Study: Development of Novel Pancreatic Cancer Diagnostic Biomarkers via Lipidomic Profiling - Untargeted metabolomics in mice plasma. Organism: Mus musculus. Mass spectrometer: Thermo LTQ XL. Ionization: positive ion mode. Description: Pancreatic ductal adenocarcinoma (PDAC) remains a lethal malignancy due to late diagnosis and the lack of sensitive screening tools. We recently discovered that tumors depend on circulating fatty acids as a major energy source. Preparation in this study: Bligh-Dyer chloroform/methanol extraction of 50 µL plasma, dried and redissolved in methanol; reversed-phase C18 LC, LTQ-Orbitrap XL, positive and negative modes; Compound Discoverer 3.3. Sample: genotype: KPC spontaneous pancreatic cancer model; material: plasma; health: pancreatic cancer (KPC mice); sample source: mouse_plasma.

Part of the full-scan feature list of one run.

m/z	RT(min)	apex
143.045	7.93	5.4e5
195.035	7.94	4.2e5
135.101	7.95	5.4e5
428.371	7.98	4.5e5
270.314	8.07	8.2e6
788.612	8.14	7.0e5
104.106	8.22	5.7e5
494.527	8.27	9.1e5
811.665	8.28	4.9e5
230.247	8.35	4.5e5
135.101	8.35	4.5e5
461.354	8.36	4.0e5
420.403	8.39	4.1e5
286.309	8.41	4.2e7
230.247	8.42	5.0e5
288.315	8.48	7.9e5
259.202	8.51	1.0e6
259.281	8.53	8.4e5
135.101	8.53	4.7e5
302.143	8.54	5.0e5
287.312	8.56	8.0e6
104.106	8.63	8.4e5
647.456	8.69	2.0e6
508.542	8.81	7.4e6
530.525	8.81	7.5e5
143.045	8.88	6.0e5
309.202	8.89	6.8e5
259.204	8.90	1.4e6
259.281	8.90	1.1e6
463.445	9.08	2.1e7
309.202	9.11	5.8e5
522.558	9.16	6.4e5
813.681	9.18	7.2e5
104.106	9.19	7.7e5
104.106	9.30	7.4e5
272.293	9.35	6.2e5
522.558	9.41	5.6e5
369.350	9.43	1.2e6
104.106	9.51	6.2e5
536.574	9.52	6.5e5
